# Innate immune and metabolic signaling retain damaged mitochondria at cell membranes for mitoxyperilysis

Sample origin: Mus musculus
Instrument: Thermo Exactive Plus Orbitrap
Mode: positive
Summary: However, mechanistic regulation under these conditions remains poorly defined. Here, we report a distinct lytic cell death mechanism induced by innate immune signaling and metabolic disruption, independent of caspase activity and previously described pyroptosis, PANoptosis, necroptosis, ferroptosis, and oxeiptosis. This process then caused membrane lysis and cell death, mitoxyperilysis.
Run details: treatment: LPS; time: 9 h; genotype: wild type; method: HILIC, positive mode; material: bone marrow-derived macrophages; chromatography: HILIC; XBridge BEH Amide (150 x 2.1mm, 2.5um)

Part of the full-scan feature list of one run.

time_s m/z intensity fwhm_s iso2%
282 581.357 1.4e6 11 -
282 428.242 1.3e6 9 -
282 456.273 1.1e6 9 -
282 555.341 9.4e5 11 -
282 331.208 9.2e5 11 -
282 397.200 9.1e5 9 -
282 295.117 9.0e5 11 -
282 502.279 7.4e5 9 -
282 553.327 7.2e5 9 -
282 383.184 6.9e5 9 -
282 74.080 5.2e5 38 -
282 516.331 4.8e5 9 -
282 404.262 4.7e5 16 -
282 513.808 4.5e5 13 -
282 571.337 4.3e5 9 -
282 324.273 4.1e5 13 -
282 243.174 3.8e5 56 -
282 97.040 2.3e5 16 -
284 117.091 2.6e6 11 -
284 177.112 2.4e6 9 -
284 222.170 1.9e6 9 -
284 128.107 1.1e6 16 -
284 233.174 7.5e5 9 -
284 437.192 6.2e5 11 -
284 498.321 4.1e5 9 -
284 579.041 3.7e5 13 -
284 96.068 2.6e5 38 -
286 358.258 3.4e6 9 -
286 138.091 2.4e6 9 -
286 294.190 1.4e6 9 -
286 531.994 4.9e5 13 -
286 135.104 3.7e5 27 -
286 183.101 3.7e5 13 -
286 140.119 2.3e5 29 -
286 331.285 2.3e5 34 -
289 360.237 2.7e6 7 -
289 107.060 2.3e6 27 -
289 140.058 4.7e5 25 -
289 83.024 4.3e5 34 -
289 162.090 3.9e5 34 -
291 139.074 3.1e6 40 -
291 176.105 3.0e6 34 -
291 125.084 2.9e6 13 -
291 135.079 2.2e6 16 -
291 125.082 2.1e6 31 -
291 137.095 1.9e6 25 -
291 98.047 1.6e6 31 -
291 94.052 1.4e6 13 -
291 150.102 1.2e6 16 -
291 269.247 1.2e6 40 -
291 122.071 1.1e6 22 -
291 126.066 9.8e5 13 -
291 138.066 8.7e5 25 -
291 156.077 8.1e5 38 -
291 113.071 7.6e5 16 -
291 120.081 7.3e5 13 -
291 266.195 6.2e5 9 -
291 463.800 5.7e5 11 -
291 238.154 5.2e5 47 -
291 166.109 4.4e5 61 -
291 299.294 4.2e5 38 -
291 180.096 4.0e5 27 -
291 143.126 3.4e5 304 -
293 158.154 2.2e6 11 -
293 201.160 8.4e5 11 -
293 882.565 4.2e5 16 -
293 273.269 2.5e5 16 -
293 243.135 2.4e5 18 -
295 244.190 3.2e6 9 -
295 635.365 2.0e6 13 -
295 540.028 6.2e5 16 -
295 405.523 4.5e5 11 -
295 119.081 3.8e5 36 -
295 540.697 2.9e5 16 -
298 213.159 1.8e6 9 -
298 97.065 1.7e6 11 -
298 243.170 1.6e6 13 -
298 358.258 1.6e6 9 -
298 445.635 1.0e6 7 -
298 322.211 8.5e5 9 -
298 667.948 6.2e5 7 -
298 394.279 4.5e5 20 -
298 108.081 4.1e5 36 -
298 199.156 3.3e5 36 -
298 199.180 3.2e5 20 -
298 631.535 2.5e5 22 -
298 239.231 2.3e5 40 -
298 183.162 2.3e5 18 -
300 164.074 3.2e6 7 -
300 132.102 2.7e6 9 -
300 351.322 2.0e6 9 -
300 380.263 1.3e6 11 -
300 271.153 1.1e6 11 -
300 113.060 9.6e5 18 -
300 324.201 7.9e5 9 -
300 111.080 7.5e5 11 -
300 123.117 5.4e5 22 -
300 380.299 3.2e5 18 -
302 69.070 2.6e6 11 -
302 230.211 2.0e6 9 -
302 526.360 1.7e6 7 -
302 312.237 1.2e6 11 -
302 317.192 8.1e5 9 -
302 239.211 6.8e5 58 -
302 399.256 3.8e5 18 -
302 810.038 2.6e5 14 -
304 259.151 2.9e6 13 -
304 94.052 1.7e6 7 -
304 68.050 1.6e6 9 -
304 100.039 7.7e5 9 -
304 219.159 6.2e5 11 -
304 310.258 3.2e5 9 -
307 185.128 2.7e6 7 -
307 127.086 1.6e6 11 -
307 172.133 1.3e6 7 -
307 80.049 5.4e5 38 -
309 272.185 1.5e6 11 -
309 99.080 1.4e6 9 -
309 360.237 1.3e6 22 -
309 136.112 1.2e6 16 -
309 135.102 1.1e6 13 -
309 158.117 9.3e5 47 -
309 102.091 6.6e5 16 -
311 165.112 3.3e6 7 -
311 99.044 3.2e6 9 -
311 155.106 3.1e6 9 -
311 121.101 3.0e6 9 -
311 181.122 2.9e6 7 -
311 128.107 2.8e6 9 -
311 137.096 2.8e6 7 -
311 138.091 2.8e6 9 -
311 254.196 2.7e6 7 -
311 161.117 2.6e6 20 -
311 199.144 2.6e6 9 -
311 229.191 2.5e6 7 -
311 139.112 2.4e6 7 -
311 95.085 2.4e6 9 -
311 141.091 2.4e6 7 -
311 215.127 2.3e6 9 -
311 197.165 2.3e6 7 -
311 111.080 2.1e6 9 -
311 281.138 1.9e6 13 -
311 138.128 1.7e6 11 -
311 109.101 1.7e6 9 -
311 140.107 1.7e6 76 -
311 213.148 1.6e6 7 -
311 153.091 1.4e6 7 -
311 152.107 1.3e6 9 -
311 211.133 1.2e6 7 -
311 194.154 1.2e6 20 -
311 139.075 1.2e6 7 -
311 135.117 1.1e6 7 -
311 126.091 1.1e6 7 -
311 171.101 1.1e6 16 -
311 125.096 1.1e6 7 -
311 269.174 1.0e6 11 -
311 213.159 9.7e5 16 -
311 197.117 9.5e5 9 -
311 151.112 9.2e5 11 -
311 253.179 7.7e5 7 -
311 156.138 7.3e5 16 -
311 81.070 6.1e5 22 -
311 112.076 6.0e5 18 -
311 255.206 4.6e5 27 -
313 279.254 3.5e6 11 -
313 129.055 3.3e6 7 -
313 171.185 3.1e6 11 -
313 132.102 2.9e6 11 -
313 119.085 2.7e6 9 -
313 191.154 2.5e6 29 -
313 184.181 2.4e6 34 -
313 219.185 2.4e6 25 -
313 166.122 2.3e6 36 -
313 87.092 2.2e6 22 -
313 140.131 2.2e6 13 -
313 155.118 2.1e6 38 -
313 251.222 2.0e6 18 -
313 262.227 2.0e6 29 -
313 115.123 1.9e6 34 -
313 197.201 1.9e6 9 -
313 209.165 1.8e6 47 -
313 247.216 1.8e6 11 -
313 277.238 1.6e6 27 -
313 234.196 1.5e6 34 -
313 290.258 1.5e6 29 -
313 124.076 1.4e6 13 -
313 107.085 1.4e6 7 -
313 145.633 1.3e6 16 -
313 159.149 1.3e6 34 -
313 120.081 1.3e6 11 -
313 110.096 1.3e6 22 -
313 224.175 1.3e6 31 -
313 305.269 1.3e6 20 -
313 148.112 1.3e6 18 -
313 181.170 1.2e6 13 -
313 225.207 1.2e6 36 -
313 154.134 1.1e6 29 -
313 307.285 1.1e6 16 -
313 151.123 1.0e6 29 -
313 163.123 9.9e5 54 -
